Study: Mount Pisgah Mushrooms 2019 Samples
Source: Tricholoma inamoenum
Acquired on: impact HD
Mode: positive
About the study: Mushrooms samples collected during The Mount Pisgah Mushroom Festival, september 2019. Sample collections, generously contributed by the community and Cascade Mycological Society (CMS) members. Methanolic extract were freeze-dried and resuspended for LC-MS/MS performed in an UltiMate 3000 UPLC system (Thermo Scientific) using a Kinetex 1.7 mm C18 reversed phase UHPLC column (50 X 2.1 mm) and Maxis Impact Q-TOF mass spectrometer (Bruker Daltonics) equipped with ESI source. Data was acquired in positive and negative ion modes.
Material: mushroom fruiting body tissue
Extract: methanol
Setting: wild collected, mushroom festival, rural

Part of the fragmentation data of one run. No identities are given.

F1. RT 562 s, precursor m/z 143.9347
strong (>30%): 128.0237
medium (5-30%): 116.9449 118.9401 121.9365 126.9409 129.0219
weak (<5%): 59.8977 74.9066 74.9913 84.9283 85.9106 98.9314 100.0833 101.0108 128.9372 130.0139 130.9098 131.9352

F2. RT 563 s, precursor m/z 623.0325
strong (>30%): 477.9839 540.0040 623.0314
medium (5-30%): 269.9217 331.9429 351.9516 393.9628 413.9689 415.9648 455.9821 457.9749 475.9868 541.0029 558.0152
weak (<5%): 125.9647 287.9330 329.9452 352.9352 373.9557

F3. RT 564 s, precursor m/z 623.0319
strong (>30%): 477.9859 540.0024 623.0322
medium (5-30%): 331.9435 351.9488 393.9626 413.9711 415.9651 455.9808 475.9883 541.0054 558.0140
weak (<5%): 269.9240 287.9342

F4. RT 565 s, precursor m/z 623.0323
strong (>30%): 477.9854 540.0040 558.0154 623.0316
medium (5-30%): 289.9311 331.9450 351.9491 393.9617 413.9694 415.9645 455.9823 457.9787 475.9889 541.0060
weak (<5%): 290.9135 291.9253 333.9410 353.9432 395.9601

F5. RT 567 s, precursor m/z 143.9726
strong (>30%): 128.0235
medium (5-30%): 84.9294 129.0195
weak (<5%): 77.0080 91.0255 97.9611 98.9321 116.9445 118.9140 120.0165

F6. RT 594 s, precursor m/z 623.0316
strong (>30%): 477.9846 540.0043 623.0320
medium (5-30%): 289.9302 331.9424 351.9502 393.9609 413.9705 415.9650 455.9818 475.9872 541.0059 558.0147
weak (<5%): 290.9153 457.9803

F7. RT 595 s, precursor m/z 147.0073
strong (>30%): 128.0237 129.0240
medium (5-30%): 77.0059 101.0079 105.0170 123.9866 130.0221 145.0521
weak (<5%): 84.9310 105.9748 119.0240

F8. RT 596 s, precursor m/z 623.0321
strong (>30%): 477.9852 540.0027 558.0147 623.0312
medium (5-30%): 289.9286 331.9431 351.9514 393.9628 413.9697 415.9663 455.9816 457.9794 475.9899 478.9812 541.0081
weak (<5%): 125.9659 287.9346 290.9146 291.9248 329.9473 395.9598

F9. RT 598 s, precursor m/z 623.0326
strong (>30%): 477.9848 540.0032 558.0135 623.0312
medium (5-30%): 289.9298 331.9429 351.9513 353.9476 393.9630 413.9695 415.9657 455.9811 457.9755 475.9888 541.0042
weak (<5%): 269.9202 333.9395

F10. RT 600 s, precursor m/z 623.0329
strong (>30%): 477.9853 540.0034 623.0312
medium (5-30%): 331.9436 351.9500 393.9631 413.9711 415.9656 455.9813 457.9762 475.9900 541.0081 558.0156
weak (<5%): 289.9312 329.9479 353.9460
